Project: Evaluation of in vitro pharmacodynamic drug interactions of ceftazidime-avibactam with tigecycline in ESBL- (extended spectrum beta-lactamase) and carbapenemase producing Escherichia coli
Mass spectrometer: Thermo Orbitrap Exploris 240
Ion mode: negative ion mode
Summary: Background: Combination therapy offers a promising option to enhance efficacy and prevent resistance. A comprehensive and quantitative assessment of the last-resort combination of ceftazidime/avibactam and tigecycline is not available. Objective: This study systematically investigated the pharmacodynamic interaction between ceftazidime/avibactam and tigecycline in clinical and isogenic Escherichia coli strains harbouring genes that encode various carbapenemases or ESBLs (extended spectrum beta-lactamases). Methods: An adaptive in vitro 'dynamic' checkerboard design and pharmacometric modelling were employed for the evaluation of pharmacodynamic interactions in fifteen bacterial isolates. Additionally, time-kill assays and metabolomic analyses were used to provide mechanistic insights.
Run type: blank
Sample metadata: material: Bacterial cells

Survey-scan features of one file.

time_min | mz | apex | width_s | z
0.01 | 60.0173 | 8.3e4 | 2 | -
0.02 | 145.0522 | 4.3e5 | 2 | -
0.02 | 132.0569 | 4.0e5 | 2 | -
0.02 | 107.0445 | 3.3e5 | 2 | -
0.02 | 108.0568 | 9.6e4 | 2 | -
0.02 | 134.0725 | 9.6e4 | 2 | -
0.02 | 146.0726 | 7.7e4 | 2 | -
0.02 | 142.0412 | 5.0e4 | 5 | -
0.02 | 80.0255 | 3.6e4 | 5 | -
0.02 | 715.0032 | 2.7e4 | 5 | -
0.03 | 171.0679 | 6.5e5 | 3 | 1
0.03 | 186.0787 | 4.1e5 | 5 | -
0.03 | 159.0679 | 3.9e5 | 5 | -
0.03 | 213.0896 | 3.2e5 | 3 | -
0.03 | 198.0787 | 3.0e5 | 4 | -
0.03 | 172.0631 | 2.6e5 | 4 | -
0.03 | 225.0897 | 2.4e5 | 4 | -
0.03 | 183.0678 | 2.0e5 | 3 | -
0.03 | 210.0788 | 2.0e5 | 3 | -
0.03 | 212.0944 | 1.8e5 | 3 | -
0.03 | 184.0631 | 1.8e5 | 4 | -
0.03 | 185.0835 | 1.8e5 | 4 | -
0.03 | 200.0944 | 1.7e5 | 5 | -
0.03 | 237.0896 | 1.5e5 | 4 | -
0.03 | 196.0631 | 1.4e5 | 3 | -
0.03 | 187.0628 | 1.4e5 | 3 | -
0.03 | 177.0784 | 1.4e5 | 5 | -
0.03 | 188.0945 | 1.3e5 | 3 | -
0.03 | 239.1053 | 1.3e5 | 3 | -
0.03 | 216.0893 | 1.2e5 | 5 | -
0.03 | 190.0736 | 1.1e5 | 5 | -
0.03 | 227.1053 | 1.1e5 | 3 | -
0.03 | 169.0522 | 1.1e5 | 4 | -
0.03 | 228.0893 | 1.1e5 | 3 | -
0.03 | 211.0739 | 1.1e5 | 3 | -
0.03 | 156.0569 | 1.0e5 | 3 | -
0.03 | 252.1005 | 1.0e5 | 4 | -
0.03 | 160.0519 | 1.0e5 | 5 | -
0.03 | 214.0737 | 1.0e5 | 3 | -
0.03 | 255.1002 | 9.5e4 | 3 | -
0.03 | 204.0892 | 8.9e4 | 3 | -
0.03 | 224.0944 | 8.8e4 | 4 | -
0.03 | 264.1005 | 8.5e4 | 2 | -
0.03 | 201.0784 | 8.5e4 | 4 | -
0.03 | 174.0674 | 8.3e4 | 3 | -
0.03 | 266.1162 | 8.1e4 | 3 | -
0.03 | 182.0475 | 8.0e4 | 4 | -
0.03 | 155.0365 | 8.0e4 | 4 | -
0.03 | 223.0740 | 7.6e4 | 4 | -
0.03 | 243.1001 | 7.1e4 | 5 | -
0.03 | 197.0835 | 6.9e4 | 7 | -
0.03 | 191.0941 | 6.4e4 | 5 | -
0.03 | 199.0739 | 6.4e4 | 4 | -
0.03 | 195.0678 | 6.3e4 | 3 | -
0.03 | 214.1101 | 6.3e4 | 4 | -
0.03 | 242.1049 | 6.2e4 | 5 | -
0.03 | 253.1209 | 6.2e4 | 5 | -
0.03 | 164.0832 | 6.1e4 | 6 | -
0.03 | 203.0940 | 6.0e4 | 5 | -
0.03 | 278.1162 | 6.0e4 | 4 | -
0.03 | 241.0846 | 5.8e4 | 3 | -
0.03 | 267.1001 | 5.8e4 | 3 | -
0.03 | 282.1112 | 5.4e4 | 4 | -
0.03 | 222.0787 | 5.3e4 | 5 | -
0.03 | 170.0475 | 5.1e4 | 6 | -
0.03 | 199.0627 | 5.1e4 | 5 | -
0.03 | 200.0581 | 5.0e4 | 4 | -
0.03 | 170.0726 | 4.9e4 | 4 | -
0.03 | 181.0522 | 4.6e4 | 5 | -
0.03 | 226.1100 | 4.6e4 | 4 | -
0.03 | 226.0737 | 4.4e4 | 2 | -
0.03 | 238.0848 | 4.3e4 | 3 | -
0.03 | 270.1111 | 3.7e4 | 3 | -
0.03 | 172.0519 | 3.6e4 | 8 | -
0.03 | 268.0953 | 3.4e4 | 2 | -
0.03 | 253.0846 | 3.3e4 | 3 | -
0.03 | 230.0685 | 3.3e4 | 5 | -
0.03 | 263.1053 | 3.2e4 | 3 | -
0.03 | 293.1271 | 3.0e4 | 3 | -
0.03 | 240.0893 | 3.0e4 | 3 | -
0.03 | 236.0946 | 2.6e4 | 3 | -
0.04 | 61.0183 | 1.9e6 | 4 | -
0.04 | 90.0098 | 2.7e5 | 3 | -
0.04 | 64.0068 | 3.3e4 | 5 | -
0.07 | 109.0408 | 9.8e5 | 4 | 1
0.07 | 107.0364 | 7.7e5 | 2 | -
0.07 | 145.0521 | 6.9e5 | 2 | 1
0.07 | 107.0445 | 5.2e5 | 2 | -
0.07 | 120.0569 | 4.2e5 | 2 | -
0.07 | 130.0412 | 4.2e5 | 2 | -
0.07 | 133.0521 | 3.3e5 | 4 | -
0.07 | 118.0412 | 3.2e5 | 4 | -
0.07 | 131.0365 | 3.1e5 | 2 | -
0.07 | 147.0678 | 2.6e5 | 2 | -
0.07 | 148.0518 | 2.5e5 | 2 | -
0.07 | 116.0256 | 1.8e5 | 2 | -
0.07 | 144.0569 | 1.8e5 | 4 | -
0.07 | 138.0675 | 1.7e5 | 4 | -
0.07 | 134.0725 | 1.5e5 | 2 | -
0.07 | 104.0256 | 1.5e5 | 2 | -
0.07 | 96.0568 | 1.4e5 | 2 | -
0.07 | 81.0459 | 1.3e5 | 2 | -
0.07 | 146.0726 | 1.2e5 | 4 | -
0.07 | 149.0471 | 9.8e4 | 2 | -
0.07 | 134.0600 | 8.7e4 | 6 | -
0.07 | 106.0263 | 5.6e4 | 5 | -
0.07 | 119.0365 | 4.8e4 | 4 | -
0.07 | 115.0303 | 3.1e4 | 6 | -
0.07 | 123.0678 | 2.9e4 | 4 | -
0.09 | 121.0296 | 6.9e4 | 4 | -
0.12 | 293.1720 | 3.2e4 | 8 | -
0.13 | 167.8369 | 3.8e5 | 5 | -
0.15 | 121.0297 | 7.2e4 | 25 | -
0.16 | 61.0207 | 5.3e4 | 5 | -
0.17 | 131.0365 | 1.3e5 | 2 | -
0.18 | 194.9060 | 1.8e6 | 31 | -
0.18 | 136.8634 | 6.2e4 | 11 | -
0.19 | 61.9894 | 2.6e4 | 4 | -
0.21 | 171.8321 | 1.5e5 | 17 | -
0.22 | 61.9950 | 2.6e4 | 8 | -
0.23 | 109.0408 | 6.1e5 | 3 | -
0.23 | 107.0364 | 5.2e5 | 3 | -
0.23 | 132.0569 | 3.5e5 | 2 | -
0.23 | 124.0518 | 3.0e5 | 3 | 1
0.23 | 133.0521 | 2.0e5 | 3 | -
0.23 | 118.0412 | 2.0e5 | 3 | -
0.23 | 121.0521 | 1.6e5 | 3 | -
0.23 | 148.0518 | 1.4e5 | 3 | -
0.23 | 150.0675 | 1.2e5 | 2 | -
0.23 | 149.0471 | 7.0e4 | 3 | -
0.23 | 158.0726 | 4.9e4 | 6 | -
0.24 | 91.0303 | 5.2e5 | 8 | -
0.24 | 171.0679 | 4.9e5 | 2 | 1
0.24 | 145.0522 | 4.2e5 | 2 | -
0.24 | 186.0787 | 3.7e5 | 2 | 1
0.24 | 157.0522 | 3.6e5 | 2 | -
0.24 | 159.0679 | 2.9e5 | 2 | 1
0.24 | 130.0412 | 2.8e5 | 3 | -
0.24 | 120.0569 | 2.5e5 | 3 | -
0.24 | 198.0787 | 2.4e5 | 2 | 1
0.24 | 213.0897 | 2.0e5 | 2 | -
0.24 | 172.0631 | 1.9e5 | 2 | -
0.24 | 173.0835 | 1.9e5 | 2 | -
0.24 | 225.0896 | 1.6e5 | 2 | 1
0.24 | 210.0787 | 1.6e5 | 4 | -
0.24 | 175.0627 | 1.6e5 | 3 | -
0.24 | 147.0678 | 1.5e5 | 2 | -
0.24 | 200.0944 | 1.4e5 | 2 | -
0.24 | 189.0784 | 1.4e5 | 3 | -
0.24 | 184.0631 | 1.3e5 | 3 | -
0.24 | 183.0678 | 1.2e5 | 2 | -
0.24 | 161.0835 | 1.2e5 | 2 | -
0.24 | 144.0569 | 1.2e5 | 4 | -
0.24 | 212.0944 | 1.2e5 | 2 | -
0.24 | 185.0836 | 1.1e5 | 4 | -
0.24 | 237.0896 | 1.1e5 | 4 | -
0.24 | 188.0945 | 1.1e5 | 4 | -
0.24 | 196.0631 | 1.1e5 | 4 | -
0.24 | 162.0675 | 1.0e5 | 3 | -
0.24 | 216.0893 | 9.9e4 | 6 | -
0.24 | 177.0784 | 9.7e4 | 3 | -
0.24 | 116.0256 | 9.5e4 | 2 | -
0.24 | 156.0569 | 8.9e4 | 2 | -
0.24 | 202.0737 | 8.4e4 | 3 | -
0.24 | 214.0737 | 8.0e4 | 2 | -
0.24 | 239.1053 | 7.7e4 | 4 | -
0.24 | 169.0522 | 7.7e4 | 6 | -
0.24 | 187.0628 | 7.6e4 | 4 | -
0.24 | 146.0726 | 7.4e4 | 4 | -
0.24 | 224.0943 | 7.2e4 | 3 | -
0.24 | 161.0472 | 7.2e4 | 4 | -
0.24 | 227.1053 | 7.0e4 | 4 | -
0.24 | 205.0732 | 7.0e4 | 3 | -
0.24 | 81.0459 | 7.0e4 | 3 | -
0.24 | 173.0471 | 7.0e4 | 5 | -
0.24 | 191.0941 | 6.5e4 | 4 | -
0.24 | 252.1005 | 6.2e4 | 3 | -
0.24 | 251.1054 | 6.2e4 | 7 | -
0.24 | 228.0893 | 6.1e4 | 6 | -
0.24 | 158.0475 | 6.0e4 | 4 | -
0.24 | 223.0740 | 5.8e4 | 4 | -
0.24 | 160.0631 | 5.8e4 | 4 | -
0.24 | 230.1050 | 5.6e4 | 4 | -
0.24 | 204.0893 | 5.4e4 | 4 | -
0.24 | 160.0519 | 5.3e4 | 2 | -
0.24 | 243.1001 | 5.2e4 | 8 | -
0.24 | 162.0787 | 5.1e4 | 4 | -
0.24 | 266.1162 | 5.1e4 | 6 | -
0.24 | 188.0581 | 5.0e4 | 7 | -
0.24 | 164.0832 | 4.9e4 | 3 | -
0.24 | 155.0366 | 4.9e4 | 6 | -
0.24 | 238.0849 | 4.8e4 | 7 | -
0.24 | 174.0675 | 4.7e4 | 5 | -
0.24 | 278.1162 | 4.7e4 | 7 | -
0.24 | 241.0845 | 4.2e4 | 5 | -
0.24 | 176.0832 | 4.2e4 | 4 | -
0.24 | 170.0475 | 4.1e4 | 9 | -
0.24 | 264.1005 | 3.9e4 | 5 | -
0.24 | 199.0739 | 3.8e4 | 10 | -
0.24 | 195.0679 | 3.6e4 | 4 | -
